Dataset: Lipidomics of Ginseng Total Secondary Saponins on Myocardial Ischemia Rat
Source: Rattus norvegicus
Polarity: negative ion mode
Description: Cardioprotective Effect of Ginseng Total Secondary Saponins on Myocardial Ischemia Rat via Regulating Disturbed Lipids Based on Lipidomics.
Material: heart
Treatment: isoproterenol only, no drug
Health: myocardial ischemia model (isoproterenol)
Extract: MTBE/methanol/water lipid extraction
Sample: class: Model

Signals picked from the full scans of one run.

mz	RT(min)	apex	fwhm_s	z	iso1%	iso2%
857.437	13.32	3.2e3	4	2	93	-
858.382	13.32	2.5e3	5	3	215	-
899.572	13.32	1.9e3	10	-	-	-
628.543	13.34	1.4e4	6	-	-	-
861.670	13.34	1.2e4	5	1	53	-
706.559	13.34	1.2e4	5	1	56	-
860.615	13.34	4.9e3	4	-	-	-
788.544	13.34	3.3e3	17	-	-	-
840.571	13.36	5.7e3	5	-	-	-
803.627	13.36	2.7e3	9	-	-	-
732.575	13.37	1.4e4	6	1	66	-
769.622	13.37	1.0e4	7	-	-	-
743.606	13.37	8.7e3	5	-	-	-
874.649	13.37	6.3e3	5	-	-	-
734.629	13.37	6.0e3	3	-	-	-
958.720	13.37	5.5e3	4	-	-	-
1072.712	13.39	9.9e3	4	1	46	-
1036.752	13.39	6.2e3	4	-	-	-
924.669	13.39	5.5e3	5	-	-	-
1030.741	13.39	5.2e3	6	-	-	-
716.619	13.39	5.0e3	4	-	-	-
892.604	13.39	4.3e3	5	-	-	-
820.643	13.41	7.9e3	5	1	53	-
778.560	13.41	4.7e3	11	-	-	-
866.589	13.41	4.3e3	11	-	-	-
805.579	13.41	4.2e3	5	-	-	-
898.580	13.41	3.4e3	5	-	-	-
850.558	13.41	3.2e3	32	-	-	-
836.688	13.41	1.7e3	9	-	-	-
677.568	13.41	1.2e3	7	-	-	-
922.689	13.43	4.0e3	4	-	-	-
923.504	13.43	3.4e3	8	-	-	-
835.529	13.43	2.8e3	11	-	-	-
877.701	13.44	1.3e4	4	1	49	-
1031.730	13.44	6.4e3	5	-	-	-
875.595	13.44	5.2e3	6	-	-	-
950.673	13.44	4.2e3	26	-	-	-
760.588	13.44	1.8e3	6	-	-	-
872.561	13.44	1.5e3	8	-	-	-
846.840	13.44	1.5e3	5	-	-	-
422.842	13.46	1.3e4	5	2	49	-
785.654	13.46	1.2e4	5	1	53	-
903.632	13.46	1.0e4	6	1	52	-
858.621	13.46	1.0e4	7	1	56	-
884.685	13.46	7.7e3	6	1	64	-
1049.637	13.46	7.0e3	6	1	64	-
997.623	13.46	6.5e3	6	1	52	-
456.831	13.46	6.4e3	5	-	-	-
930.656	13.46	5.1e3	7	1	54	-
846.647	13.46	5.1e3	6	-	-	-
666.603	13.46	4.4e3	7	-	-	-
846.706	13.46	3.7e3	5	-	-	-
762.515	13.46	3.0e3	6	-	-	-
846.577	13.46	2.0e3	5	-	-	-
846.962	13.46	1.8e3	4	-	-	-
710.630	13.48	1.0e4	7	1	50	-
435.845	13.48	4.2e3	5	-	-	-
845.405	13.48	2.0e3	4	-	-	-
875.685	13.49	1.4e4	7	1	50	-
836.616	13.49	1.2e4	6	1	48	-
606.582	13.49	9.1e3	5	-	-	-
691.598	13.49	8.6e3	6	-	-	-
682.598	13.49	6.2e3	4	-	-	-
642.559	13.49	4.9e3	4	-	-	-
720.575	13.49	4.6e3	4	-	-	-
904.574	13.49	1.9e3	9	-	-	-
964.701	13.51	9.0e3	4	1	58	-
669.547	13.51	6.1e3	5	-	-	-
636.593	13.51	3.2e3	5	-	-	-
762.507	13.51	2.7e3	14	-	-	-
943.672	13.51	2.5e3	6	-	-	-
746.591	13.53	1.3e4	5	1	49	-
684.613	13.53	6.9e3	7	1	56	-
956.656	13.53	5.1e3	8	1	51	-
1044.757	13.53	4.6e3	4	-	-	-
722.630	13.53	4.5e3	6	-	-	-
684.545	13.53	3.8e3	4	-	-	-
705.603	13.53	3.6e3	4	-	-	-
786.601	13.53	3.5e3	7	-	-	-
810.526	13.53	2.6e3	12	-	-	-
746.646	13.53	1.9e3	4	-	-	-
708.614	13.55	1.3e4	5	1	51	-
972.735	13.55	1.2e4	5	1	66	-
812.617	13.55	7.8e3	5	-	-	-
757.622	13.55	6.5e3	5	1	64	-
1008.712	13.55	5.0e3	4	-	-	-
509.371	13.55	4.8e3	4	-	-	-
1006.672	13.55	3.8e3	6	-	-	-
1163.752	13.55	3.7e3	7	-	-	-
662.608	13.55	3.5e3	5	-	-	-
876.598	13.55	1.6e3	8	-	-	-
758.606	13.56	6.0e3	4	-	-	-
729.409	13.56	3.5e3	4	-	-	-
1057.750	13.56	3.3e3	6	-	-	-
593.354	13.56	3.1e3	17	-	-	-
738.508	13.56	2.6e3	6	-	-	-
923.580	13.56	2.1e3	7	-	-	-
847.692	13.58	1.4e4	5	1	57	-
940.641	13.58	2.0e3	6	-	-	-
872.682	13.60	1.1e4	4	-	-	-
1063.654	13.60	8.6e3	10	1	51	-
982.672	13.60	5.6e3	4	-	-	-
876.648	13.60	5.1e3	9	1	57	-
852.662	13.60	3.8e3	7	-	-	-
762.515	13.60	2.8e3	5	-	-	-
917.649	13.62	1.2e4	7	1	50	-
953.693	13.62	5.7e3	6	-	-	-
861.049	13.62	2.4e3	5	2	74	-
859.127	13.62	2.0e3	4	3	238	-
860.018	13.62	1.9e3	7	3	104	-
861.444	13.62	1.9e3	6	3	81	-
860.109	13.62	1.4e3	7	-	-	-
898.701	13.63	1.1e4	7	1	55	-
463.839	13.63	7.9e3	7	2	51	-
944.673	13.63	5.0e3	8	-	-	-
859.938	13.63	4.6e3	6	1	75	-
860.802	13.63	4.2e3	6	-	-	-
859.295	13.63	4.1e3	4	-	-	-
966.689	13.63	4.0e3	12	-	-	-
859.196	13.63	3.9e3	4	3	159	-
860.883	13.63	3.8e3	5	-	-	-
860.820	13.63	3.8e3	6	-	-	-
860.840	13.63	3.6e3	4	-	-	-
860.911	13.63	3.5e3	6	-	-	-
985.637	13.63	3.5e3	10	-	-	-
859.961	13.63	3.3e3	6	2	91	-
859.420	13.63	3.3e3	4	2	111	-
860.560	13.63	3.3e3	5	3	79	-
859.385	13.63	3.2e3	8	1	60	-
859.332	13.63	3.1e3	4	-	-	-
859.245	13.63	3.0e3	6	1	51	61
859.357	13.63	3.0e3	5	2	166	-
859.990	13.63	2.9e3	6	2	87	-
859.268	13.63	2.9e3	6	-	-	-
860.000	13.63	2.9e3	6	2	72	-
860.550	13.63	2.9e3	7	3	91	-
860.524	13.63	2.7e3	5	3	103	-
860.536	13.63	2.7e3	5	3	94	-
859.975	13.63	2.5e3	7	2	117	-
859.231	13.63	2.5e3	6	-	-	-
860.919	13.63	2.4e3	4	-	-	-
860.284	13.63	2.2e3	5	3	237	-
859.070	13.63	2.2e3	5	3	149	-
861.494	13.63	2.2e3	5	-	-	-
861.402	13.63	2.2e3	5	3	122	-
861.006	13.63	2.1e3	7	-	-	-
859.224	13.63	2.1e3	5	-	-	-
859.108	13.63	2.0e3	9	3	171	-
860.141	13.63	1.9e3	6	3	155	-
861.338	13.63	1.6e3	4	-	-	-
859.002	13.63	1.4e3	7	3	198	-
858.944	13.63	1.4e3	5	-	-	-
859.437	13.65	3.4e3	5	2	114	-
859.404	13.65	3.3e3	5	2	103	-
859.917	13.65	3.2e3	6	2	66	-
859.395	13.65	3.2e3	5	2	163	-
859.368	13.65	3.2e3	5	2	158	-
860.982	13.65	2.6e3	6	-	-	-
860.088	13.65	2.5e3	5	3	85	-
860.065	13.65	2.3e3	4	3	99	-
859.088	13.65	2.3e3	7	3	181	-
859.183	13.65	2.3e3	5	3	222	-
860.929	13.65	2.3e3	4	3	82	-
859.039	13.65	2.0e3	5	3	165	-
861.017	13.65	2.0e3	5	-	-	-
859.214	13.65	1.7e3	6	-	-	-
858.986	13.65	1.5e3	4	3	184	-
656.575	13.67	9.8e3	7	1	40	42
1011.641	13.67	7.8e3	8	1	41	-
667.579	13.67	4.7e3	5	-	-	-
711.634	13.67	4.3e3	6	-	-	-
711.616	13.67	3.6e3	8	-	-	-
1063.486	13.67	2.6e3	7	-	-	-
859.980	13.67	2.6e3	3	2	101	-
860.037	13.67	2.0e3	6	3	110	-
736.646	13.68	1.3e4	8	1	34	-
1007.733	13.68	1.1e4	5	1	63	-
810.683	13.68	4.8e3	4	-	-	-
1033.743	13.68	4.5e3	4	-	-	-
696.615	13.68	3.3e3	7	-	-	-
693.648	13.68	2.9e3	5	-	-	-
918.622	13.68	2.7e3	8	-	-	-
1079.628	13.68	2.5e3	9	-	-	-
853.655	13.68	2.0e3	15	-	-	-
836.564	13.68	1.8e3	9	-	-	-
692.844	13.68	1.5e3	4	-	-	-
1032.758	13.70	1.2e4	6	1	56	-
924.675	13.70	9.1e3	5	1	48	-
684.588	13.70	8.7e3	11	1	57	-
700.605	13.70	8.2e3	7	1	46	-
692.655	13.70	5.7e3	7	1	56	-
698.630	13.70	5.1e3	8	-	-	-
876.664	13.70	4.9e3	7	-	-	-
692.678	13.70	4.0e3	6	-	-	-
692.690	13.70	3.6e3	7	1	68	-
927.651	13.70	3.5e3	9	1	66	-
692.527	13.70	2.9e3	6	-	-	-
692.720	13.70	2.7e3	6	-	-	-
894.620	13.72	5.9e3	5	1	52	-
760.662	13.72	4.2e3	10	1	51	-
868.605	13.72	4.0e3	7	-	-	-
746.610	13.72	3.1e3	5	-	-	-
788.545	13.72	2.5e3	19	-	-	-
945.674	13.72	2.0e3	7	-	-	-
735.624	13.72	1.7e3	5	-	-	-
902.685	13.74	5.3e3	6	-	-	-
719.620	13.74	3.7e3	11	-	-	-
858.679	13.76	3.2e3	13	-	-	-
852.649	13.76	3.2e3	10	-	-	-
685.609	13.76	2.8e3	5	-	-	-
790.582	13.76	1.8e3	13	-	-	-
899.646	13.76	1.6e3	4	-	-	-
832.591	13.76	1.4e3	8	-	-	-
695.638	13.77	1.4e4	5	1	25	-
677.496	13.77	3.4e3	32	1	51	-
736.608	13.77	1.8e3	5	-	-	-
1009.682	13.79	1.1e4	8	1	71	-
939.642	13.79	4.8e3	21	-	-	-
957.669	13.79	3.9e3	7	-	-	-
890.699	13.79	3.0e3	7	-	-	-
864.647	13.79	2.9e3	14	-	-	-
764.523	13.79	2.1e3	16	-	-	-
714.458	13.79	1.2e3	8	-	-	-
712.646	13.81	1.3e4	8	1	49	-
436.853	13.81	7.9e3	7	2	40	-
863.678	13.81	5.4e3	7	1	54	-
931.665	13.81	5.1e3	5	-	-	-
1077.670	13.81	4.4e3	5	-	-	-
680.584	13.81	2.6e3	8	-	-	-
875.690	13.81	2.2e3	8	-	-	-
436.859	13.81	1.3e3	7	-	-	-
724.646	13.83	6.7e3	7	1	57	-
802.560	13.83	6.4e3	83	-	-	-
928.798	13.83	3.5e3	10	-	-	-
713.573	13.83	3.4e3	8	-	-	-
1191.784	13.83	3.3e3	16	-	-	-
762.518	13.83	2.9e3	13	-	-	-
738.508	13.83	2.4e3	15	-	-	-
600.390	13.83	1.9e3	17	-	-	-
879.596	13.83	1.6e3	7	-	-	-
852.576	13.83	1.5e3	8	-	-	-
858.706	13.83	1.4e3	4	-	-	-
870.704	13.85	5.7e3	8	1	78	23
745.647	13.85	5.7e3	9	1	62	-
829.558	13.85	4.9e3	16	-	-	-
688.605	13.85	4.4e3	7	1	53	-
763.603	13.85	3.1e3	5	-	-	-
739.590	13.85	2.4e3	10	-	-	-
879.667	13.85	2.2e3	8	-	-	-
681.648	13.85	1.2e3	8	-	-	-
814.633	13.86	1.1e4	7	1	59	-
710.630	13.86	7.6e3	7	-	-	-
696.606	13.86	6.8e3	7	-	-	-
774.623	13.86	6.2e3	7	1	49	-
1028.771	13.86	5.8e3	8	-	-	-
723.625	13.86	5.3e3	8	1	60	-
660.629	13.86	3.5e3	4	-	-	-
882.621	13.86	2.6e3	10	-	-	-
966.661	13.86	2.6e3	14	-	-	-
949.671	13.88	7.4e3	91	-	-	-
958.672	13.88	5.0e3	7	1	39	-
984.690	13.88	4.4e3	8	-	-	-
854.577	13.90	6.8e3	15	-	-	-
1059.764	13.90	3.2e3	9	-	-	-
966.717	13.90	3.1e3	5	-	-	-
742.499	13.90	2.7e3	25	-	-	-
1165.768	13.90	2.6e3	17	1	56	-
736.480	13.90	2.1e3	16	-	-	-
840.649	13.90	1.8e3	5	-	-	-
763.511	13.90	1.6e3	15	-	-	-
831.596	13.92	5.9e3	46	-	-	-
805.410	13.92	3.5e3	15	-	-	-
1077.738	13.92	3.5e3	5	-	-	-
747.565	13.92	2.8e3	10	-	-	-
794.571	13.92	1.9e3	23	-	-	-
765.607	13.92	1.7e3	8	-	-	-
763.521	13.92	1.6e3	8	-	-	-
791.490	13.94	4.9e3	8	1	37	-
942.716	13.94	4.6e3	7	1	51	-
682.635	13.96	1.1e4	4	1	50	-
1035.765	13.96	8.2e3	8	1	72	-
817.651	13.96	2.8e3	4	-	-	-
923.507	13.96	1.6e3	38	-	-	-
836.561	13.97	1.6e3	17	-	-	-
717.477	13.97	1.5e3	10	-	-	-
894.548	13.99	3.0e3	32	-	-	-
834.527	14.01	6.1e3	23	1	41	-
885.467	14.01	3.7e3	21	1	64	-
802.633	14.01	3.2e3	7	-	-	-
870.548	14.01	2.1e3	35	-	-	-
902.514	14.01	2.1e3	17	-	-	-
695.057	14.01	8.2e2	5	-	-	-
793.614	14.03	1.5e4	4	1	73	-
955.710	14.03	1.1e4	8	1	58	-
846.585	14.03	3.8e3	5	-	-	-
810.528	14.03	3.1e3	8	-	-	-
820.581	14.03	2.5e3	4	-	-	-
694.894	14.03	1.9e3	5	-	-	-
829.580	14.03	1.3e3	26	-	-	-
768.565	14.03	1.3e3	5	-	-	-
779.563	14.03	1.3e3	7	-	-	-
695.831	14.03	1.1e3	7	-	-	-
694.307	14.03	9.7e2	4	-	-	-
694.319	14.03	9.1e2	8	-	-	-
830.610	14.05	1.2e4	7	1	46	-
778.597	14.05	9.5e3	5	1	47	-
702.621	14.05	7.7e3	7	1	47	-
720.631	14.05	7.4e3	9	1	62	-
752.594	14.05	5.2e3	8	1	43	-
695.664	14.05	4.4e3	5	-	-	-
1023.698	14.05	4.2e3	7	-	-	-
854.664	14.05	3.8e3	8	1	48	-
942.814	14.05	3.2e3	9	1	85	-
738.661	14.05	3.2e3	8	-	-	-
710.621	14.05	2.7e3	9	-	-	-
788.638	14.05	2.0e3	8	-	-	-
899.582	14.05	2.0e3	7	-	-	-
694.913	14.05	1.2e3	5	-	-	-
896.637	14.07	1.4e4	5	1	46	-
964.625	14.07	4.7e3	5	-	-	-
922.581	14.07	4.3e3	21	-	-	-
748.626	14.07	4.1e3	9	-	-	-
904.575	14.07	3.5e3	26	-	-	-
762.679	14.07	2.8e3	10	1	59	-
747.519	14.07	1.1e3	12	-	-	-
762.507	14.12	3.2e3	20	-	-	-
1099.275	14.14	1.3e4	5	1	96	82
837.590	14.17	1.4e4	81	-	-	-
686.622	14.17	2.8e3	4	-	-	-
790.560	14.19	2.3e3	11	-	-	-
713.641	14.19	2.0e3	4	-	-	-
776.639	14.21	1.2e4	8	1	41	-
747.662	14.21	7.0e3	8	1	58	-
985.749	14.21	4.0e3	5	-	-	-
698.623	14.23	1.1e4	9	1	49	33
662.646	14.23	5.2e3	7	-	-	-
838.594	14.23	3.6e3	11	-	-	-
1004.770	14.23	3.3e3	7	1	75	-
768.546	14.23	1.5e3	14	-	-	-
1011.766	14.25	8.1e3	9	1	62	-
829.558	14.25	4.9e3	37	-	-	-
842.666	14.25	3.4e3	5	-	-	-
1037.782	14.27	5.7e3	9	1	65	-
918.719	14.27	5.7e3	7	1	46	-
788.546	14.30	1.9e3	8	-	-	-
886.470	14.32	1.5e3	13	-	-	-
836.567	14.32	1.3e3	10	-	-	-
851.564	14.34	2.0e3	10	-	-	-
919.498	14.34	1.3e3	11	-	-	-
710.667	14.36	3.2e3	7	-	-	-
849.470	14.38	1.6e3	8	-	-	-
849.563	14.39	1.8e3	26	-	-	-
792.494	14.39	1.6e3	32	-	-	-
713.441	14.39	9.2e2	10	-	-	-
940.646	14.41	3.0e3	27	-	-	-
677.498	14.41	2.5e3	10	-	-	-
905.578	14.41	2.1e3	14	-	-	-
852.578	14.41	1.9e3	11	-	-	-
713.640	14.45	1.8e3	7	-	-	-
739.657	14.47	3.1e3	4	-	-	-
712.638	14.47	2.4e3	7	-	-	-
828.554	14.48	1.2e4	37	-	-	-
716.474	14.48	5.4e3	38	-	-	-
941.639	14.48	1.9e3	13	-	-	-
966.662	14.50	3.7e3	12	-	-	-
600.391	14.52	2.9e3	34	-	-	-
855.579	14.52	1.8e3	11	-	-	-
939.643	14.54	4.8e3	38	-	-	-
879.596	14.54	1.4e3	22	-	-	-
788.547	14.54	1.3e3	11	-	-	-
1013.780	14.58	6.2e3	9	1	69	-
736.480	14.58	3.4e3	37	-	-	-
762.516	14.58	1.6e3	9	1	78	-
1039.797	14.59	4.5e3	8	1	60	-
418.293	14.59	1.3e3	10	-	-	-
851.565	14.61	1.7e3	9	-	-	-
835.531	14.65	1.9e3	7	-	-	-
1174.292	14.67	5.3e3	5	1	85	53
875.595	14.67	1.4e3	5	-	-	-
627.408	14.68	1.7e3	5	-	-	-
854.578	14.70	9.7e3	36	-	-	-
1173.291	14.70	4.1e3	7	-	-	-
805.409	14.72	7.3e3	40	1	51	-
918.492	14.72	4.2e3	7	-	-	-
1186.738	14.76	3.1e3	7	-	-	-
724.981	14.78	4.1e3	12	-	-	-
850.558	14.94	1.5e3	22	-	-	-
856.594	14.96	1.6e3	6	-	-	-
724.480	14.97	1.2e4	27	-	-	-
834.525	15.03	1.5e3	7	-	-	-
904.571	15.08	1.8e3	14	-	-	-
878.589	15.08	1.7e3	7	-	-	-
791.488	15.08	1.2e3	13	-	-	-
918.491	15.14	4.9e3	17	1	37	-
805.407	15.15	8.2e3	16	-	-	-
854.576	15.17	1.4e4	16	-	-	-
940.643	15.17	3.5e3	13	-	-	-
742.497	15.17	3.1e3	16	-	-	-
967.664	15.17	2.4e3	10	-	-	-
413.278	15.17	1.2e3	10	-	-	-
